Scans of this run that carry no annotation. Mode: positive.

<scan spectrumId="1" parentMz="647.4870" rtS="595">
<mz_values>226.9481 394.2635 517.3746 559.3926 560.3979 629.4731 630.4790 631.4794 645.4731 647.4838</mz_values>
<intensity_values>182 114 113 942 371 254 270 217 202 999</intensity_values>
</scan>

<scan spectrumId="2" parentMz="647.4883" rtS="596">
<mz_values>394.2661 478.3633 518.3920 559.3949 560.3980 561.4031 629.4727 630.4774 645.4857 647.4849</mz_values>
<intensity_values>67 71 112 551 268 66 231 113 68 999</intensity_values>
</scan>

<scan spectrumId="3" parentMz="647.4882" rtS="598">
<mz_values>407.2772 477.3553 478.3568 507.3610 518.3899 559.3961 560.3988 629.4724 630.4775 647.4860</mz_values>
<intensity_values>91 76 65 118 111 405 137 297 216 999</intensity_values>
</scan>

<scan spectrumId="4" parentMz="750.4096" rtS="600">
<mz_values>158.9611 226.9519 693.3450 694.3479 709.3811 710.3833 711.3764 712.3772 747.8301 748.8410</mz_values>
<intensity_values>216 260 108 114 999 421 540 307 112 129</intensity_values>
</scan>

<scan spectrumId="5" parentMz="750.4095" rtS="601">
<mz_values>158.9632 226.9519 634.8701 709.3793 710.3832 710.4460 711.3721 712.3819 746.8506 747.7175</mz_values>
<intensity_values>131 190 105 999 428 166 804 175 113 100</intensity_values>
</scan>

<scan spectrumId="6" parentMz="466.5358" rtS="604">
<mz_values>158.9614 185.9048 207.8981 226.9481 320.8668 362.9281 401.2465 430.9234 466.5339</mz_values>
<intensity_values>106 78 105 147 60 75 65 78 999</intensity_values>
</scan>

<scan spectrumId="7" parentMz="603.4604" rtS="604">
<mz_values>226.9531 228.9643 264.9414 362.9272 396.8849 400.8997 474.2740 517.8568 562.3633 603.4588</mz_values>
<intensity_values>408 125 108 165 101 112 99 112 99 999</intensity_values>
</scan>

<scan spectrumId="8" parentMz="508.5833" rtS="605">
<mz_values>255.8874 256.3014 284.3326 308.8628 372.1555 394.3707 437.1635 475.3404 504.3800 508.5805</mz_values>
<intensity_values>67 68 77 65 61 61 65 64 62 999</intensity_values>
</scan>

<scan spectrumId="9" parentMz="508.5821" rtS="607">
<mz_values>102.0924 226.9511 270.3156 407.3694 439.1359 503.8664 506.4923 506.5312 506.5598 508.5819</mz_values>
<intensity_values>38 115 43 35 44 36 38 40 84 999</intensity_values>
</scan>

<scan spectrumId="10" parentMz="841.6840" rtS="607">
<mz_values>158.9650 226.9510 291.1960 362.9262 430.9139 566.8925 585.4515 702.8656 839.6696 841.6912</mz_values>
<intensity_values>264 999 172 230 330 352 172 204 511 289</intensity_values>
</scan>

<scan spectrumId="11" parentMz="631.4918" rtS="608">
<mz_values>90.9796 158.9643 226.9505 294.9411 362.9280 373.2232 376.2490 430.9144 498.8944 631.4889</mz_values>
<intensity_values>113 764 836 122 999 113 187 480 128 690</intensity_values>
</scan>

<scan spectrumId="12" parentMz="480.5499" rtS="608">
<mz_values>269.1397 282.3021 296.3334 372.9848 441.2916 456.8340 478.2167 478.2864 480.5491</mz_values>
<intensity_values>68 78 75 68 49 61 75 64 999</intensity_values>
</scan>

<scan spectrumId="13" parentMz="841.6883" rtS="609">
<mz_values>158.9652 226.9518 291.1922 362.9246 430.9147 566.8916 634.8743 702.8615 839.6717 841.6803</mz_values>
<intensity_values>171 999 185 240 278 223 253 406 444 210</intensity_values>
</scan>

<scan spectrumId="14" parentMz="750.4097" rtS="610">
<mz_values>226.9500 693.3548 695.3507 709.3826 710.3849 711.3820 712.3864 713.3896 747.8570 750.4081</mz_values>
<intensity_values>20 20 20 999 469 453 219 34 15 19</intensity_values>
</scan>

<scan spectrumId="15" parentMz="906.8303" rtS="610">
<mz_values>158.9629 226.9530 362.9242 430.9158 565.2388 634.8824 702.8716 770.8560 903.5670 904.5797</mz_values>
<intensity_values>209 999 218 209 300 332 252 237 334 246</intensity_values>
</scan>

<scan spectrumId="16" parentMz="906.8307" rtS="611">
<mz_values>226.9518 362.9245 430.9136 607.2576 626.2754 634.8744 702.8679 770.8538 903.5646 904.5710</mz_values>
<intensity_values>999 499 456 218 247 382 291 223 302 320</intensity_values>
</scan>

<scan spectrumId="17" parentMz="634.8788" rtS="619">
<mz_values>158.9636 226.9505 294.9429 362.9273 430.9137 431.9156 432.9175 498.9054 631.4844 632.4988</mz_values>
<intensity_values>235 787 156 999 633 108 83 194 127 174</intensity_values>
</scan>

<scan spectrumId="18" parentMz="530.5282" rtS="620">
<mz_values>158.9624 224.9676 226.9513 340.0907 362.9274 430.9116 465.2137 484.3728 528.5322 530.5266</mz_values>
<intensity_values>201 35 529 42 112 90 45 36 69 999</intensity_values>
</scan>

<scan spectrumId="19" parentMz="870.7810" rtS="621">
<mz_values>158.9619 226.9495 352.8379 362.9286 430.9187 566.8834 567.8992 702.8586 830.2875 868.7059</mz_values>
<intensity_values>210 999 127 348 250 162 116 169 134 118</intensity_values>
</scan>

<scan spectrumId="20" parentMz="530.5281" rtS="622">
<mz_values>90.9734 158.9629 226.9501 352.8536 362.9308 393.2094 394.9478 528.4126 528.5546 530.5273</mz_values>
<intensity_values>49 147 348 58 48 52 49 52 103 999</intensity_values>
</scan>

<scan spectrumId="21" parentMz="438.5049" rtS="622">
<mz_values>214.2528 226.9485 299.9662 354.9804 372.1592 372.8737 404.3857 436.2192 436.5020 438.5034</mz_values>
<intensity_values>47 59 38 39 37 39 36 59 40 999</intensity_values>
</scan>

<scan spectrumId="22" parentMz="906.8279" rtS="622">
<mz_values>158.9642 226.9515 362.9261 430.9129 498.8929 634.8790 702.8652 770.8476 903.5599 904.5676</mz_values>
<intensity_values>206 999 375 249 145 258 164 217 157 191</intensity_values>
</scan>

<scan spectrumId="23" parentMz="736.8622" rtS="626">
<mz_values>226.9525 294.9413 362.9243 430.9116 499.8966 562.8242 566.8958 635.8941 702.8245 733.8366</mz_values>
<intensity_values>999 113 308 476 113 120 190 118 123 157</intensity_values>
</scan>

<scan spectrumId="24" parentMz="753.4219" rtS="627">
<mz_values>226.9505 685.4361 686.4409 687.4399 709.3768 710.3867 711.3812 712.3826 751.5062 753.4219</mz_values>
<intensity_values>215 999 376 203 548 478 637 247 146 230</intensity_values>
</scan>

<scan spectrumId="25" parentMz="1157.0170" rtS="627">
<mz_values>226.9510 362.9243 430.9213 494.5673 495.5696 496.5719 497.5680 498.9079 1109.8098 1157.0028</mz_values>
<intensity_values>191 59 73 999 330 189 81 108 78 106</intensity_values>
</scan>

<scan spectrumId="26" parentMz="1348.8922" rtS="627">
<mz_values>362.9246 430.9121 498.9050 685.4357 686.4375 687.4380 688.4446 702.8516 1318.0774 1348.8933</mz_values>
<intensity_values>64 51 43 999 687 139 57 50 42 133</intensity_values>
</scan>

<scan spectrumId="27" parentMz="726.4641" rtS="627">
<mz_values>685.4359 686.4387 687.4421 688.4443 726.4656</mz_values>
<intensity_values>999 416 126 19 11</intensity_values>
</scan>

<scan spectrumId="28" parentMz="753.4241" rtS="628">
<mz_values>685.4363 686.4391 687.4457 693.3452 709.3795 710.3839 711.3796 712.3782 751.5319 753.4164</mz_values>
<intensity_values>999 481 161 69 776 419 467 110 89 113</intensity_values>
</scan>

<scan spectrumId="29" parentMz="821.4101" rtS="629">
<mz_values>155.1171 161.1078 163.1224 226.9500 399.2149 628.4734 685.4322 686.4371 760.8270 817.5573</mz_values>
<intensity_values>103 173 103 153 125 103 999 616 103 105</intensity_values>
</scan>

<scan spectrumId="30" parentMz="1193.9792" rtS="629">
<mz_values>158.9652 226.9510 362.9213 430.9121 533.4687 685.4355 686.4359 687.4464 1063.2654 1193.9757</mz_values>
<intensity_values>184 306 115 126 82 999 501 337 84 113</intensity_values>
</scan>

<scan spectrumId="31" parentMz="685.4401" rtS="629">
<mz_values>685.4370</mz_values>
<intensity_values>999</intensity_values>
</scan>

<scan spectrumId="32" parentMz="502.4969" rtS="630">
<mz_values>158.9663 184.8928 226.9523 227.9502 228.9537 296.9849 499.3470 500.5367 500.9035 502.4953</mz_values>
<intensity_values>80 104 246 147 187 78 98 71 84 999</intensity_values>
</scan>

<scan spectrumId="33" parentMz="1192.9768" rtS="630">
<mz_values>226.9502 362.9294 430.9099 566.8861 685.4357 686.4343 686.4958 687.4366 974.4161 1192.9750</mz_values>
<intensity_values>202 103 90 100 999 375 112 138 73 121</intensity_values>
</scan>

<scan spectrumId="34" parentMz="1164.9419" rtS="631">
<mz_values>227.0104 363.0150 499.0380 506.6740 685.6071 686.6160 687.6121 688.6028 771.0384 1101.4344</mz_values>
<intensity_values>333 156 244 108 999 359 154 128 100 104</intensity_values>
</scan>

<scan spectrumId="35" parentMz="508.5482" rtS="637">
<mz_values>184.8883 240.2679 284.2932 381.9244 409.2544 466.9669 505.2989 505.5028 506.5620 508.5466</mz_values>
<intensity_values>51 44 61 43 49 45 46 88 94 999</intensity_values>
</scan>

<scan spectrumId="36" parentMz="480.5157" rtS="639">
<mz_values>182.8936 186.1840 228.2405 229.2310 256.2585 257.2627 276.9305 284.2941 441.3033 480.5129</mz_values>
<intensity_values>71 80 68 87 87 150 74 102 80 999</intensity_values>
</scan>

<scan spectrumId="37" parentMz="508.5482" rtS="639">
<mz_values>203.0676 216.9066 256.2639 268.3045 280.2559 320.8626 404.1813 437.1589 506.5705 508.5440</mz_values>
<intensity_values>60 82 247 58 66 68 74 69 69 999</intensity_values>
</scan>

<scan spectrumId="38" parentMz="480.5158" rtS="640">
<mz_values>102.0923 158.9644 228.2311 256.2623 270.3264 371.1614 402.4707 439.0294 441.3026 480.5139</mz_values>
<intensity_values>77 92 72 281 81 74 89 87 83 999</intensity_values>
</scan>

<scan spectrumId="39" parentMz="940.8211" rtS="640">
<mz_values>226.9518 277.1460 277.1772 362.9172 430.9086 498.8947 634.8690 770.8499 802.7897 940.8320</mz_values>
<intensity_values>999 234 234 245 170 230 123 348 136 290</intensity_values>
</scan>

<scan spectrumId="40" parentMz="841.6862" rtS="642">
<mz_values>227.0040 291.2606 292.2610 363.0134 431.0128 567.0235 586.5897 635.0290 703.0300 839.8661</mz_values>
<intensity_values>999 256 170 313 197 396 167 211 246 661</intensity_values>
</scan>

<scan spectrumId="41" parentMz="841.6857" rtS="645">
<mz_values>159.0395 227.0609 228.0656 291.3337 363.1013 431.1214 567.1606 585.7350 703.1992 840.0762</mz_values>
<intensity_values>240 999 179 223 237 472 300 182 418 928</intensity_values>
</scan>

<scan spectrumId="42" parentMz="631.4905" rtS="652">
<mz_values>159.0393 227.0579 295.0783 321.0141 363.0981 364.0994 431.1184 432.1226 499.1336 567.1543</mz_values>
<intensity_values>373 999 106 97 624 104 520 220 123 136</intensity_values>
</scan>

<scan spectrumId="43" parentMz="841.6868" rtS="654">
<mz_values>227.0581 291.3320 363.1001 431.1187 499.1423 567.1547 583.7117 585.7267 703.1966 840.0694</mz_values>
<intensity_values>999 311 205 332 156 338 168 172 338 724</intensity_values>
</scan>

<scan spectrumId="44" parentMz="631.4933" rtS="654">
<mz_values>159.0392 227.0577 295.0788 363.0983 364.1010 431.1179 499.1395 500.1428 567.1537 629.6799</mz_values>
<intensity_values>317 950 256 999 150 737 245 131 156 91</intensity_values>
</scan>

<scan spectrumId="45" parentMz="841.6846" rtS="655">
<mz_values>159.0012 227.0053 291.2636 292.2625 363.0103 431.0154 567.0217 635.0298 703.0290 839.8694</mz_values>
<intensity_values>279 999 209 127 232 292 287 285 324 582</intensity_values>
</scan>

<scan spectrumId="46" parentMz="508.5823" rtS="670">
<mz_values>158.9594 176.0304 239.9344 254.2764 256.2606 256.3131 265.9583 471.7047 475.2951 508.5797</mz_values>
<intensity_values>58 59 63 64 114 76 59 57 63 999</intensity_values>
</scan>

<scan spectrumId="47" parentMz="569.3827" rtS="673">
<mz_values>158.9654 226.9503 282.3210 294.2224 294.9393 362.9262 430.9106 431.9167 566.6306 569.3788</mz_values>
<intensity_values>217 846 138 112 180 666 372 125 108 999</intensity_values>
</scan>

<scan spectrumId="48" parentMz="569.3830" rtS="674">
<mz_values>158.9646 226.9524 228.9568 295.9430 345.3083 362.9251 430.9095 457.2510 545.6757 569.3810</mz_values>
<intensity_values>405 706 103 125 90 450 253 93 93 999</intensity_values>
</scan>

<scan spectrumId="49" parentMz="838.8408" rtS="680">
<mz_values>158.9657 226.9499 362.9236 430.9120 498.8981 566.8849 634.8737 702.8613 770.8477 838.8357</mz_values>
<intensity_values>194 923 625 602 270 642 324 999 296 511</intensity_values>
</scan>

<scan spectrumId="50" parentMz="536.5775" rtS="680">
<mz_values>142.1197 158.9644 254.2808 256.2628 265.9580 284.2870 295.8049 479.5477 516.3193 536.5731</mz_values>
<intensity_values>69 70 97 70 72 81 67 73 75 999</intensity_values>
</scan>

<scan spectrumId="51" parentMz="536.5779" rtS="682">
<mz_values>158.9657 226.9510 256.2691 282.3107 284.3001 424.9072 533.3622 534.2935 534.5648 536.5754</mz_values>
<intensity_values>44 60 63 72 87 41 43 59 47 999</intensity_values>
</scan>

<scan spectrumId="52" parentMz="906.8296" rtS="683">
<mz_values>227.0055 363.0147 431.0172 499.0192 567.0233 635.0294 703.0330 771.0369 903.7826 904.7812</mz_values>
<intensity_values>999 425 331 190 209 310 480 443 355 399</intensity_values>
</scan>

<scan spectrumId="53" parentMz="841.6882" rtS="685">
<mz_values>227.0593 291.3311 363.0999 431.1214 499.1342 567.1614 703.2021 771.2209 839.2246 840.0662</mz_values>
<intensity_values>999 160 183 334 213 202 265 143 126 299</intensity_values>
</scan>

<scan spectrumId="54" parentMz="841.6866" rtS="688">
<mz_values>159.0022 227.0063 363.0158 431.0182 499.0241 567.0255 568.0236 635.0323 703.0350 839.8750</mz_values>
<intensity_values>392 999 496 734 334 763 161 368 449 574</intensity_values>
</scan>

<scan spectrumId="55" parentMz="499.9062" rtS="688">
<mz_values>159.0036 227.0070 228.0093 295.0132 363.0177 431.0261 467.4295 496.6848 497.4493 497.6975</mz_values>
<intensity_values>229 999 63 152 242 63 74 137 112 93</intensity_values>
</scan>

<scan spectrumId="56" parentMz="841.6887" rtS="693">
<mz_values>158.9626 226.9509 291.1947 362.9189 430.9128 566.8892 634.8699 702.8588 839.6725 841.6816</mz_values>
<intensity_values>210 999 115 133 280 391 220 292 282 231</intensity_values>
</scan>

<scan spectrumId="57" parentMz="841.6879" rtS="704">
<mz_values>158.9644 226.9507 430.9160 498.9020 566.8854 634.8700 702.8555 703.8829 839.6796 841.6780</mz_values>
<intensity_values>233 999 279 133 287 129 156 103 263 154</intensity_values>
</scan>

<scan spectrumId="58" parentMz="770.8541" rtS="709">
<mz_values>159.0401 227.0626 363.1053 431.1205 432.1276 499.1479 563.6495 567.1646 635.1840 703.2067</mz_values>
<intensity_values>278 999 253 463 72 457 66 282 321 109</intensity_values>
</scan>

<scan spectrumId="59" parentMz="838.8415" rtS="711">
<mz_values>159.0403 227.0633 295.0816 363.1080 431.1266 499.1472 567.1703 635.1876 703.2112 771.2269</mz_values>
<intensity_values>270 999 166 262 611 312 602 468 634 200</intensity_values>
</scan>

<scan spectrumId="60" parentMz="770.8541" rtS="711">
<mz_values>159.0408 227.0636 363.1026 431.1215 499.1498 500.1604 567.1696 635.1844 637.1964 704.2042</mz_values>
<intensity_values>322 999 232 369 443 91 307 71 77 81</intensity_values>
</scan>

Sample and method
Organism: Cyanobacteria
Instrument: maXis
Preparation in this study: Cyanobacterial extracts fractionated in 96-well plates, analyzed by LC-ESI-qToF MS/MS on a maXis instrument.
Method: LC-ESI-qToF MS/MS, maXis
Study: Cyanobacteria
Accession: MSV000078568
